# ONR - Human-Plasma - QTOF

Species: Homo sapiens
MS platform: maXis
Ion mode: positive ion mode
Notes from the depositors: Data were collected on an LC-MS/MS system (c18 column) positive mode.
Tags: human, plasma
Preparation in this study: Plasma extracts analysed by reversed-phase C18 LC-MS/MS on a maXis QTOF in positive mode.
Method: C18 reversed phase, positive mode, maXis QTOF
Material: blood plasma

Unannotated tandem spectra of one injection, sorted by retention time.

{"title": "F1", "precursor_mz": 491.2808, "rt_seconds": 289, "mz_values": [89.0599, 346.2364, 435.1469, 474.2866], "intensity_values": [40, 100, 39, 43]}

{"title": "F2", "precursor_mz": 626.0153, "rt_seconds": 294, "mz_values": [269.9389, 331.9513, 475.9870, 476.9966, 477.9920, 478.9914, 540.0065, 541.0063, 542.0078, 558.0130, 559.0158, 622.0284, 623.0322, 624.0336], "intensity_values": [2, 2, 2, 2, 2, 2, 4, 8, 3, 2, 3, 12, 100, 20]}

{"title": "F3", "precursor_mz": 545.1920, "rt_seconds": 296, "mz_values": [369.1947, 509.2147, 510.2276, 545.1890], "intensity_values": [6, 22, 6, 100]}

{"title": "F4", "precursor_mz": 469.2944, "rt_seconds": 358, "mz_values": [397.2679, 398.2716, 454.2919], "intensity_values": [100, 52, 35]}

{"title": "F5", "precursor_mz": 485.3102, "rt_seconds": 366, "mz_values": [90.9763, 483.2915, 485.3075], "intensity_values": [4, 16, 100]}

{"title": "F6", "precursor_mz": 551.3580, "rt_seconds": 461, "mz_values": [191.0663, 353.2675, 551.3533], "intensity_values": [4, 4, 100]}

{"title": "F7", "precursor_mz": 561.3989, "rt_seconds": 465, "mz_values": [525.3079, 559.3125, 561.3983], "intensity_values": [5, 5, 100]}

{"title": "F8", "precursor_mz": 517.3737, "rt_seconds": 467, "mz_values": [343.2262, 517.3703], "intensity_values": [11, 100]}

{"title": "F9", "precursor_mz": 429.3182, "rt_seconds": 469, "mz_values": [109.1025, 311.2958, 312.2995, 340.2318, 370.1923, 373.2201, 429.3187], "intensity_values": [5, 16, 6, 6, 5, 5, 100]}

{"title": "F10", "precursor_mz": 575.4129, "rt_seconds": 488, "mz_values": [80.9474, 281.1731, 573.3810, 575.4122], "intensity_values": [2, 2, 3, 100]}

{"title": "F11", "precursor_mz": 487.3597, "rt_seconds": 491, "mz_values": [95.0906, 123.1168, 128.9550, 135.0014, 291.2335, 485.3203, 487.3593], "intensity_values": [4, 4, 4, 4, 3, 4, 100]}

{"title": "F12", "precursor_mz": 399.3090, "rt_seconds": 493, "mz_values": [97.1016, 194.9362, 311.2962, 312.3005, 343.2224, 399.3106], "intensity_values": [4, 5, 64, 9, 25, 100]}

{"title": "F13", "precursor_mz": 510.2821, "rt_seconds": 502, "mz_values": [123.0409, 249.1901, 339.2548, 453.2185, 454.2210, 510.2826], "intensity_values": [8, 8, 11, 40, 11, 100]}

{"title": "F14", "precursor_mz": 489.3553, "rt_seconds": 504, "mz_values": [263.0473, 264.0497, 299.2333, 319.1110, 320.1166, 375.1717, 376.1744, 431.2314, 432.2381, 451.3023, 487.3412, 489.3534], "intensity_values": [36, 7, 5, 87, 12, 91, 27, 11, 6, 6, 18, 100]}

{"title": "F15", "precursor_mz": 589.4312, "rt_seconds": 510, "mz_values": [200.9545, 519.2629, 587.3729, 587.5467, 589.4271], "intensity_values": [11, 6, 5, 61, 100]}

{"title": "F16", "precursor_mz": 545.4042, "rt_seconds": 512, "mz_values": [485.2536, 545.4030], "intensity_values": [4, 100]}

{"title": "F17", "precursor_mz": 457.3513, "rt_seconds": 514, "mz_values": [85.1021, 343.2227, 345.2355, 457.3497], "intensity_values": [3, 19, 5, 100]}

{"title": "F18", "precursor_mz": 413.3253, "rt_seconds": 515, "mz_values": [343.2238, 345.2362, 413.3236], "intensity_values": [7, 15, 100]}

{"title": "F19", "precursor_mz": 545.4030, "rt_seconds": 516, "mz_values": [545.4030], "intensity_values": [100]}

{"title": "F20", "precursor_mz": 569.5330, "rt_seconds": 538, "mz_values": [117.0737, 131.0878, 197.0782, 282.2797, 283.2845, 310.3131, 311.3054, 313.2902, 317.2508, 535.3334, 551.5157, 566.6219, 567.3450, 569.5335], "intensity_values": [6, 7, 6, 8, 6, 6, 6, 5, 8, 11, 13, 9, 8, 100]}

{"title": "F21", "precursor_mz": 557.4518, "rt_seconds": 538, "mz_values": [177.0884, 197.0786, 233.1187, 295.1048, 301.2126, 302.2149, 555.2380], "intensity_values": [12, 10, 10, 7, 100, 15, 8]}

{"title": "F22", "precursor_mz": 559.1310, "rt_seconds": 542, "mz_values": [123.0801, 559.1311], "intensity_values": [4, 100]}

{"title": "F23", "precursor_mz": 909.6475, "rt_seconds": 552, "mz_values": [909.6520], "intensity_values": [100]}

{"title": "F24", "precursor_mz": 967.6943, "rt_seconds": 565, "mz_values": [967.6877], "intensity_values": [100]}

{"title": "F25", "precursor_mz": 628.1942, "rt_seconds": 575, "mz_values": [223.0640, 225.0438, 267.0010, 281.0529, 285.0101, 286.0092, 299.0633, 331.1052, 355.0699, 356.0701, 357.0681, 359.0292, 371.1024, 372.1039], "intensity_values": [45, 14, 15, 14, 29, 12, 33, 13, 100, 33, 23, 17, 17, 13]}

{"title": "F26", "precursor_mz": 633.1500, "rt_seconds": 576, "mz_values": [80.9483, 184.8923, 223.0637, 225.0453, 242.8437, 301.0638, 331.1055, 343.1007, 355.0727, 357.0726, 631.4447, 631.5261, 633.1481], "intensity_values": [2, 2, 3, 3, 2, 2, 6, 3, 4, 4, 2, 2, 100]}

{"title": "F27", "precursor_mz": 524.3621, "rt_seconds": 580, "mz_values": [80.9481, 123.0424, 162.9085, 184.8897, 242.8524, 270.3124, 522.5972, 524.3616], "intensity_values": [2, 2, 2, 3, 2, 3, 100, 42]}

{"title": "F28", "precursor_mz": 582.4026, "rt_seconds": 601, "mz_values": [80.9488, 123.0399, 209.0813, 284.8251, 297.1325, 299.1400, 578.6671, 579.3513, 579.6704, 580.6708, 582.4038], "intensity_values": [6, 4, 3, 3, 4, 8, 6, 3, 12, 5, 100]}

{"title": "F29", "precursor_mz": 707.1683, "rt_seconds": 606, "mz_values": [184.8909, 207.0310, 223.0595, 224.0646, 225.0585, 281.0530, 299.0638, 301.0556, 343.0121, 355.0695, 356.0697, 357.0706, 361.0252, 707.1686], "intensity_values": [2, 1, 1, 1, 1, 2, 2, 1, 1, 3, 5, 3, 2, 100]}

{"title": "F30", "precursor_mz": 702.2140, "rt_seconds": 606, "mz_values": [167.0555, 223.0652, 225.0447, 266.9990, 281.0503, 285.0121, 299.0619, 341.0185, 355.0718, 356.0685, 357.0678, 359.0288, 371.1008, 429.0862], "intensity_values": [20, 57, 16, 16, 19, 49, 44, 21, 100, 33, 32, 55, 23, 25]}

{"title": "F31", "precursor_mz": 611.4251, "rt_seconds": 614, "mz_values": [80.9482, 184.8909, 209.0803, 283.2633, 284.2691, 284.8120, 311.3009, 609.3737, 609.4496, 611.4240], "intensity_values": [7, 3, 4, 5, 3, 3, 2, 3, 3, 100]}

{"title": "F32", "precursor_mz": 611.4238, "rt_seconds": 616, "mz_values": [80.9486, 184.8912, 283.2663, 327.1410, 608.7086, 611.4242], "intensity_values": [3, 4, 3, 2, 2, 100]}

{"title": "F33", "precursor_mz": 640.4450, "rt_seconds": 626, "mz_values": [80.9496, 95.0872, 283.2654, 284.2653, 284.8150, 311.2945, 638.6041, 640.4431], "intensity_values": [8, 4, 15, 6, 12, 12, 6, 100]}

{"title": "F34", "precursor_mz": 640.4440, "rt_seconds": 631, "mz_values": [80.9473, 123.0431, 184.8910, 190.9023, 235.1311, 283.2686, 284.8143, 311.3003, 312.3077, 638.3984, 638.6145, 640.4451], "intensity_values": [6, 9, 9, 10, 6, 14, 10, 11, 5, 8, 11, 100]}

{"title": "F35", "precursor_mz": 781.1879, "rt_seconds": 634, "mz_values": [107.9673, 223.0631, 300.0641, 355.0714, 356.0713, 357.0669, 358.0708, 359.0302, 360.0280, 361.0283, 362.0229, 373.0954, 431.0868, 781.1891], "intensity_values": [2, 3, 2, 8, 6, 7, 2, 4, 2, 2, 2, 3, 3, 100]}

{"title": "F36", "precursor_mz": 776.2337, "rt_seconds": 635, "mz_values": [223.0653, 266.9956, 281.0520, 285.0128, 299.0634, 300.0611, 301.0609, 341.0197, 355.0691, 356.0702, 357.0705, 359.0297, 371.0998, 429.0883], "intensity_values": [18, 12, 14, 12, 30, 10, 15, 14, 100, 31, 15, 35, 28, 35]}

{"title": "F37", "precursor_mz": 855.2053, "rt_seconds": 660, "mz_values": [223.0635, 285.0056, 287.0107, 299.0612, 341.0151, 355.0724, 356.0706, 357.0693, 358.0704, 371.1006, 372.1068, 373.0952, 431.0839, 855.2017], "intensity_values": [10, 6, 6, 16, 6, 22, 28, 17, 7, 10, 7, 8, 7, 100]}

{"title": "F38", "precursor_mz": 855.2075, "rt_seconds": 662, "mz_values": [223.0649, 285.0084, 299.0626, 343.0175, 355.0712, 356.0719, 357.0677, 360.0307, 361.0290, 371.0997, 372.1013, 373.0979, 431.0889, 855.2043], "intensity_values": [9, 6, 12, 6, 29, 14, 14, 7, 10, 8, 8, 8, 6, 100]}

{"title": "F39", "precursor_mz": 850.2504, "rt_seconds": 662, "mz_values": [223.0645, 281.0520, 285.0101, 299.0609, 355.0706, 356.0726, 357.0685, 359.0280, 361.0276, 371.1010, 372.1010, 429.0887, 430.0887, 445.1187], "intensity_values": [21, 20, 16, 31, 100, 36, 16, 34, 11, 29, 16, 19, 16, 12]}

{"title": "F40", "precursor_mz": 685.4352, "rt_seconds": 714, "mz_values": [685.4357], "intensity_values": [100]}

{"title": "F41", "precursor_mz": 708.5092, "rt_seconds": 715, "mz_values": [216.9229, 439.2016, 440.2072, 495.2631, 496.2755, 497.2650, 551.3303, 552.3315, 607.3903, 608.3961, 609.4020, 663.4509, 664.4579, 665.4600], "intensity_values": [10, 13, 10, 58, 25, 8, 86, 34, 100, 35, 11, 76, 28, 15]}

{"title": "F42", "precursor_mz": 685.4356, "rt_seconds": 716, "mz_values": [685.4354], "intensity_values": [100]}

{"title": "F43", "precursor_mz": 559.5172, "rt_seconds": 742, "mz_values": [123.0411, 137.0580, 158.9656, 181.0844, 183.0605, 193.0805, 195.0959, 197.0778, 211.0976, 279.1187, 351.1781, 557.4302, 557.4910, 559.5179], "intensity_values": [8, 6, 3, 6, 4, 5, 4, 6, 4, 4, 4, 7, 6, 100]}

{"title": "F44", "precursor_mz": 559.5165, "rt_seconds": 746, "mz_values": [90.9813, 123.0415, 158.9637, 167.0659, 183.0633, 193.0836, 197.0786, 216.9249, 223.0935, 226.9479, 557.2737, 557.3769, 557.4481, 559.5156], "intensity_values": [5, 7, 8, 4, 4, 3, 6, 3, 3, 3, 3, 3, 5, 100]}

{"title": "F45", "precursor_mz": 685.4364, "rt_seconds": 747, "mz_values": [129.9851, 137.0573, 140.0667, 158.9662, 197.0777, 209.0809, 216.9209, 219.0228, 226.9498, 237.1073, 307.1449, 383.1643, 683.4405, 685.4349], "intensity_values": [5, 5, 4, 8, 10, 4, 4, 4, 12, 6, 5, 5, 7, 100]}

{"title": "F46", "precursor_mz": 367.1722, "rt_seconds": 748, "mz_values": [121.0634, 123.0412, 162.9965, 179.0700, 183.0651, 184.8915, 193.0834, 209.0791, 233.1156, 237.1095, 301.0985, 307.1512, 365.1587, 365.1905], "intensity_values": [69, 95, 59, 68, 51, 45, 56, 90, 63, 100, 47, 77, 46, 63]}

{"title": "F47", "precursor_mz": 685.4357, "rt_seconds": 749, "mz_values": [158.9654, 175.0317, 181.0855, 197.0771, 216.9241, 226.9540, 253.1024, 329.1573, 363.0160, 483.2529, 683.3654, 683.4279, 683.6210, 685.4329], "intensity_values": [12, 7, 5, 6, 7, 7, 5, 4, 5, 4, 5, 8, 5, 100]}

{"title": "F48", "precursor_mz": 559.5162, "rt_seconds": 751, "mz_values": [90.9761, 123.0409, 158.9643, 195.0964, 209.0748, 216.9236, 218.9173, 221.1139, 226.9508, 255.1239, 557.2955, 557.4214, 557.4897, 559.5178], "intensity_values": [5, 3, 8, 3, 4, 3, 3, 3, 6, 3, 4, 3, 4, 100]}

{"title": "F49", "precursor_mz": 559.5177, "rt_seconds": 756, "mz_values": [90.9761, 123.0412, 181.0845, 184.8897, 197.0761, 209.0818, 226.9547, 281.1399, 311.1471, 321.1444, 389.0707, 557.3638, 557.4321, 559.5192], "intensity_values": [8, 5, 7, 7, 8, 6, 8, 5, 9, 5, 5, 7, 10, 100]}

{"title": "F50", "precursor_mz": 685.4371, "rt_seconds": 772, "mz_values": [90.9797, 123.0413, 132.9869, 137.0597, 158.9692, 175.0367, 181.0833, 193.0814, 207.0984, 209.0793, 226.9530, 246.9948, 683.4378, 685.4344], "intensity_values": [4, 9, 6, 4, 5, 6, 4, 5, 5, 5, 5, 4, 6, 100]}

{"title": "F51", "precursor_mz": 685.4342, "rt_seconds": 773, "mz_values": [123.0424, 137.0614, 158.9638, 223.0946, 226.9525, 243.9424, 279.1213, 683.3818, 683.4380, 685.4342], "intensity_values": [7, 4, 5, 7, 10, 6, 5, 4, 6, 100]}

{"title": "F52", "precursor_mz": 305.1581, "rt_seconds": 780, "mz_values": [80.9471, 91.0550, 167.9933, 303.1441, 305.1571], "intensity_values": [5, 5, 5, 16, 100]}

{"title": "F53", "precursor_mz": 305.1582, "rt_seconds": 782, "mz_values": [167.9909, 212.2406, 249.1134, 303.1424, 305.1586], "intensity_values": [4, 8, 4, 26, 100]}

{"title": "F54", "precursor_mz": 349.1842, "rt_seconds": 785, "mz_values": [347.1645, 349.1836], "intensity_values": [11, 100]}
